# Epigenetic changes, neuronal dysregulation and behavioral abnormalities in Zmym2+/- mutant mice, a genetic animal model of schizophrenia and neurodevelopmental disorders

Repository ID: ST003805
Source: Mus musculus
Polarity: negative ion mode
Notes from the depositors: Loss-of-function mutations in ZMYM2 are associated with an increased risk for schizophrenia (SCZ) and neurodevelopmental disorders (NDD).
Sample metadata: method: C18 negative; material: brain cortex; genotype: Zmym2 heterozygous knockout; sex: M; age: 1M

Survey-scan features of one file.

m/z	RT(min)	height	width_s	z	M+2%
480.309	12.92	3.7e7	3	1	4
568.361	12.98	2.3e7	3	1	6
96.960	13.03	3.8e6	4	-	-
276.160	13.04	4.1e6	3	1	1
109.004	13.08	5.2e6	6	-	-
96.960	13.10	4.0e6	1	-	-
96.960	13.15	3.9e6	11	-	-
106.041	13.23	3.3e6	1	1	-
96.960	13.33	3.6e6	5	-	-
106.041	13.34	3.8e6	1	1	-
464.314	13.34	6.2e6	4	1	-
96.960	13.44	3.4e6	4	-	-
96.960	13.51	3.2e6	7	-	-
106.041	13.62	3.8e6	2	1	-
106.041	13.76	4.1e6	1	-	-
116.928	13.81	2.0e7	82	-	-
301.217	13.81	5.4e6	3	1	2
106.041	13.94	6.2e6	1	1	-
106.041	13.97	4.6e6	2	-	-
106.041	14.01	5.3e6	2	-	-
227.201	14.04	5.9e6	3	1	1
106.041	14.14	1.6e7	2	1	-
327.233	14.31	1.6e8	3	1	3
655.472	14.31	3.5e6	2	1	11
395.219	14.31	3.6e6	4	1	-
106.041	14.33	1.6e7	1	1	-
253.217	14.34	9.2e6	4	1	1
106.041	14.35	2.0e7	1	1	-
106.041	14.39	1.2e7	1	-	-
106.041	14.46	1.3e7	2	-	-
303.233	14.50	1.7e8	4	1	2
134.894	14.50	4.9e6	3	-	-
607.471	14.50	3.6e6	3	1	11
106.041	14.52	1.5e7	1	-	-
107.036	14.54	3.5e6	1	1	-
106.041	14.55	2.7e7	1	1	-
106.041	14.57	1.8e7	1	-	-
106.041	14.63	2.0e7	1	1	-
279.232	14.66	2.9e7	3	1	2
106.041	14.69	1.3e7	2	-	-
329.248	14.70	3.5e6	3	-	-
106.041	14.73	3.6e7	2	1	-
107.036	14.73	4.2e6	2	1	25
212.075	14.74	5.4e6	20	-	-
106.041	14.78	1.3e7	2	-	-
150.997	14.78	3.9e6	21	-	-
106.041	14.83	1.2e7	1	1	-
106.041	14.86	6.4e6	1	-	-
106.041	14.87	1.6e7	1	1	-
150.997	14.88	3.4e6	1	-	-
150.997	14.94	4.8e6	5	-	-
106.041	14.99	1.1e7	2	-	-
305.248	15.01	5.9e6	2	1	2
106.041	15.02	9.3e6	1	-	-
134.894	15.03	7.1e6	5	-	-
106.041	15.08	9.9e6	1	1	-
107.036	15.09	3.9e6	1	-	-
106.005	15.11	4.9e6	12	-	-
117.928	15.11	6.3e6	60	-	-
106.041	15.13	1.9e7	1	1	-
150.997	15.13	6.2e6	11	-	-
107.036	15.16	3.6e6	1	-	-
107.036	15.16	5.0e6	1	-	-
212.075	15.16	3.5e6	2	1	3
134.894	15.18	3.3e6	4	-	-
106.041	15.19	6.4e6	1	-	-
136.891	15.27	3.5e6	1	-	-
134.894	15.27	1.1e7	3	-	-
106.041	15.28	1.4e7	1	1	-
255.232	15.28	1.1e7	4	1	1
136.891	15.28	3.5e6	2	-	-
161.913	15.29	5.4e6	8	-	-
115.921	15.30	3.9e6	7	1	-
106.041	15.33	7.1e6	2	-	-
109.004	15.37	4.8e7	35	1	-
106.041	15.39	1.6e7	1	1	-
212.075	15.41	3.8e6	2	1	-
106.005	15.44	6.5e6	18	-	-
106.041	15.46	2.0e7	2	1	1
107.036	15.46	4.3e6	2	1	4
281.248	15.47	6.7e6	4	1	1
161.913	15.47	4.6e6	3	-	-
115.921	15.47	3.7e6	4	-	-
134.894	15.47	8.0e6	7	-	-
106.041	15.48	1.1e7	1	-	-
161.913	15.50	4.7e6	7	-	-
109.004	15.50	5.3e7	8	-	-
106.041	15.54	3.7e6	1	-	-
134.895	15.56	4.3e6	1	-	-
106.041	15.58	1.8e7	1	1	-
151.014	15.58	1.2e7	33	-	-
158.939	15.58	7.0e6	13	-	-
117.929	15.58	5.5e6	4	-	-
106.041	15.60	4.3e6	1	-	-
151.014	15.61	9.5e6	1	-	-
117.929	15.61	4.0e6	1	-	-
158.939	15.62	5.8e6	3	-	-
117.929	15.62	4.5e6	1	-	-
161.913	15.62	3.9e6	3	-	-
134.894	15.63	8.5e6	1	-	-
117.928	15.65	4.9e6	1	-	-
136.891	15.66	4.0e6	2	-	-
106.041	15.67	4.8e6	1	-	-
212.075	15.67	3.4e6	1	-	-
212.075	15.69	3.7e6	1	-	-
106.041	15.70	4.9e6	1	1	-
136.891	15.71	5.1e6	3	-	-
117.929	15.74	4.1e6	3	-	-
106.041	15.76	4.6e6	1	-	-
134.894	15.77	2.3e7	7	-	-
212.075	15.78	3.3e6	1	1	-
106.041	15.79	4.6e6	1	-	-
146.011	15.79	4.3e6	2	-	-
136.892	15.80	9.9e6	5	-	-
122.976	15.80	1.4e7	51	-	-
106.041	15.81	2.2e7	1	-	-
107.036	15.81	3.5e6	1	-	-
136.892	15.82	1.1e7	1	-	-
136.892	15.84	1.2e7	1	-	-
186.970	15.84	1.1e7	50	1	1
161.913	15.84	4.1e6	14	-	-
135.895	15.84	4.1e6	5	1	-
115.921	15.84	3.3e6	6	1	-
106.041	15.84	3.4e6	1	-	-
151.014	15.89	1.7e7	22	-	-
136.892	15.89	1.6e7	3	-	-
180.981	15.89	7.0e6	49	-	-
117.929	15.89	5.5e6	11	-	-
161.913	15.89	4.5e6	9	-	-
150.991	15.89	3.6e6	5	-	-
115.921	15.89	3.2e6	1	1	4
106.041	15.92	3.6e6	2	1	-
121.999	15.97	2.1e7	33	-	-
117.929	15.97	4.7e6	2	-	-
265.147	15.97	2.2e8	5	1	5
117.929	15.98	4.4e6	3	-	-
106.041	15.99	9.7e6	1	-	-
135.895	15.99	9.0e6	5	-	-
106.041	16.01	1.4e7	1	-	-
107.036	16.01	3.4e6	2	-	-
133.999	16.02	3.9e6	25	-	-
212.075	16.04	4.1e6	1	-	-
135.894	16.05	1.1e7	3	1	1
106.041	16.05	5.8e6	1	-	-
109.004	16.05	8.7e7	49	-	-
151.014	16.05	1.7e7	25	-	-
150.991	16.05	5.0e6	21	1	-
133.999	16.05	3.7e6	8	1	-
149.994	16.06	4.4e8	26	1	1
121.999	16.06	2.8e7	10	-	-
106.005	16.06	2.0e7	26	-	-
132.900	16.06	5.5e6	5	-	-
117.929	16.06	4.1e6	3	-	-
248.973	16.08	3.7e7	31	-	-
135.894	16.08	1.5e7	12	1	28
117.929	16.08	4.2e6	1	-	-
137.892	16.10	4.9e6	2	1	-
146.011	16.11	1.0e7	15	1	-
122.976	16.11	7.8e6	2	-	-
176.950	16.11	3.2e6	26	1	-
134.895	16.12	1.3e8	23	-	-
297.152	16.12	8.1e7	4	1	4
136.892	16.12	4.7e7	21	-	-
132.900	16.12	7.2e6	8	-	-
110.007	16.12	4.0e6	29	1	-
161.913	16.12	3.7e6	7	-	-
212.075	16.12	3.4e6	1	-	-
150.001	16.12	3.3e6	24	-	-
161.913	16.14	4.2e6	1	-	-
106.041	16.15	5.7e6	1	-	-
121.999	16.17	2.4e7	16	-	-
161.913	16.17	3.3e6	1	-	-
212.075	16.18	4.1e6	1	-	-
137.892	16.19	3.4e6	2	-	-
161.913	16.19	3.7e6	4	-	-
212.075	16.21	4.8e6	1	-	-
133.999	16.21	3.2e6	3	-	-
117.929	16.21	7.4e6	6	-	-
115.921	16.21	3.4e6	6	-	-
117.928	16.23	7.6e6	1	-	-
122.976	16.23	6.4e6	4	-	-
212.075	16.25	3.4e6	1	-	-
122.976	16.26	5.4e6	4	-	-
158.939	16.26	2.0e7	27	-	-
135.894	16.26	1.0e7	3	-	-
161.913	16.26	3.8e6	2	-	-
114.934	16.26	3.6e6	11	-	-
115.921	16.26	3.3e6	10	1	-
161.913	16.29	3.7e6	7	-	-
135.895	16.30	9.3e6	3	1	-
117.929	16.31	9.6e6	6	-	-
132.900	16.31	4.3e6	3	-	-
106.041	16.31	6.8e6	1	-	-
212.075	16.32	3.3e6	2	-	-
107.036	16.33	3.6e6	2	-	-
178.965	16.33	9.0e6	26	-	-
122.976	16.33	5.8e6	1	-	-
133.999	16.33	3.6e6	1	-	-
311.168	16.35	1.1e8	4	1	4
116.928	16.35	9.4e7	18	-	-
117.929	16.35	1.1e7	2	1	-
135.895	16.35	8.7e6	2	1	-
114.934	16.35	4.8e6	6	-	-
122.976	16.35	4.6e6	5	-	-
279.163	16.36	7.4e6	3	1	4
212.075	16.36	3.9e6	1	1	-
117.929	16.38	9.8e6	4	-	-
135.895	16.38	6.7e6	6	-	-
212.075	16.38	3.7e6	1	-	-
212.075	16.43	8.3e6	1	1	-
136.892	16.43	2.1e7	21	-	-
283.264	16.43	1.3e7	2	1	-
122.976	16.43	3.3e6	3	-	-
117.929	16.45	7.2e6	1	-	-
117.929	16.47	5.3e6	2	-	-
135.895	16.47	4.8e6	4	-	-
117.929	16.53	4.9e6	8	-	-
106.041	16.54	6.8e6	1	-	-
212.075	16.55	3.6e6	2	-	-
325.184	16.58	7.6e7	9	1	4
339.199	16.58	1.5e7	8	1	4
293.179	16.58	1.3e7	7	1	4
212.075	16.58	5.3e6	1	1	5
106.041	16.64	1.5e7	1	1	-
106.041	16.69	7.1e6	1	-	-
212.075	16.71	5.5e6	2	1	4
109.004	16.71	3.3e7	27	-	-
121.999	16.71	1.3e7	29	-	-
150.997	16.71	9.1e6	15	-	-
106.005	16.71	7.1e6	24	-	-
135.894	16.71	4.8e6	3	1	27
117.929	16.71	3.5e6	11	-	-
106.041	16.76	1.1e7	2	-	-
135.894	16.77	3.5e6	4	-	-
106.041	16.78	6.7e6	2	1	-
106.041	16.88	1.1e7	1	1	-
106.041	16.90	1.6e7	1	1	1
212.075	16.90	5.9e6	2	1	4
106.041	16.94	6.6e6	2	-	-
136.892	16.99	5.3e6	7	-	-
106.041	17.00	6.2e6	2	-	-
106.041	17.03	6.5e6	2	1	-
106.041	17.07	5.8e6	1	-	-
150.997	17.12	6.6e6	26	-	-
106.041	17.12	2.3e7	1	1	-
109.004	17.13	3.0e7	22	1	-
136.891	17.14	4.4e6	5	-	-
106.041	17.17	2.0e7	1	1	-
134.894	17.17	1.1e7	6	-	-
106.041	17.21	1.5e7	1	1	-
136.892	17.25	3.6e6	5	-	-
106.041	17.27	7.2e6	2	-	-
136.892	17.27	3.9e6	2	-	-
106.041	17.29	1.7e7	1	1	-
134.894	17.29	1.1e7	14	-	-
136.892	17.31	3.8e6	4	-	-
212.075	17.34	4.9e6	4	-	-
136.892	17.41	3.6e6	3	-	-
121.999	17.41	9.7e6	23	-	-
106.041	17.42	1.9e7	1	1	-
134.894	17.50	1.1e7	17	-	-
136.892	17.50	3.7e6	3	-	-
106.041	17.51	7.8e6	1	1	1
106.041	17.52	8.3e6	1	-	-
212.075	17.52	5.7e6	4	1	4
150.997	17.53	5.0e6	3	-	-
136.892	17.53	3.3e6	3	-	-
150.997	17.60	6.2e6	8	-	-
136.891	17.60	3.3e6	4	-	-
106.041	17.61	1.5e7	1	1	-
106.041	17.70	1.4e7	2	-	-
212.075	17.72	5.6e6	9	1	4
106.041	17.78	5.3e6	1	-	-
106.041	17.81	1.1e7	2	1	-
134.894	17.83	8.1e6	5	-	-
150.997	17.83	5.0e6	6	-	-
134.894	17.88	9.6e6	2	-	-
136.891	17.88	3.2e6	2	-	-
121.999	17.89	8.9e6	8	-	-
134.894	17.89	8.1e6	20	-	-
150.997	17.89	6.0e6	3	-	-
151.014	17.89	5.5e6	36	-	-
106.005	17.89	4.7e6	16	-	-
106.041	17.90	1.7e7	1	1	-
121.999	17.92	8.2e6	3	-	-
106.041	17.93	6.5e6	1	1	-
106.041	17.99	5.5e6	2	-	-
150.997	18.07	5.3e6	9	-	-
150.997	18.10	6.5e6	2	-	-
151.014	18.10	5.8e6	18	-	-
106.005	18.10	5.0e6	8	-	-
106.041	18.18	1.2e7	1	1	-
150.997	18.19	4.4e6	6	-	-
106.041	18.21	5.9e6	1	-	-
106.005	18.23	4.7e6	8	-	-
149.994	18.27	1.2e8	52	1	-
109.004	18.27	3.0e7	24	1	-
121.999	18.27	1.0e7	22	-	-
134.894	18.27	8.4e6	17	-	-
151.014	18.27	6.0e6	4	-	-
106.041	18.27	1.3e7	2	1	-
151.014	18.31	3.6e6	4	-	-
106.041	18.35	6.9e6	1	-	-
121.999	18.48	9.2e6	83	-	-
106.041	18.48	5.0e6	1	1	-
106.041	18.56	4.1e6	2	-	-
106.041	18.57	1.4e7	2	1	-
134.894	18.61	7.0e6	12	-	-
106.041	18.61	5.1e6	2	-	-
150.997	18.65	5.4e6	6	-	-
134.895	18.72	7.0e6	3	-	-
151.014	18.76	4.7e6	20	-	-
134.894	18.76	6.2e6	29	-	-
212.075	18.78	6.6e6	5	1	4
150.997	18.78	4.8e6	19	-	-
106.041	18.79	1.5e7	2	-	-
106.041	18.92	7.0e6	1	-	-
106.041	18.96	7.9e6	2	1	-
212.075	18.97	6.9e6	5	1	3
106.041	19.07	1.0e7	1	1	-
106.041	19.11	1.4e7	1	1	-
106.041	19.20	1.3e7	1	1	-
212.075	19.20	8.2e6	3	1	4
150.997	19.20	5.4e6	5	-	-
151.014	19.20	4.9e6	8	-	-
106.041	19.30	1.0e7	1	1	-
150.997	19.31	5.3e6	5	-	-
151.014	19.31	4.6e6	5	-	-
106.041	19.35	5.6e6	1	-	-
151.014	19.36	4.7e6	3	-	-
106.041	19.41	1.0e7	1	1	-
151.014	19.41	4.7e6	1	-	-
151.014	19.50	4.5e6	12	-	-
150.997	19.67	5.3e6	4	-	-
151.014	19.67	4.4e6	6	-	-
106.041	19.68	1.2e7	2	-	-
212.075	19.71	9.4e6	3	1	4
106.041	19.72	5.3e6	2	-	-
150.997	19.88	4.5e6	10	-	-
151.014	19.88	3.5e6	7	-	-
106.041	19.93	8.3e6	1	-	-
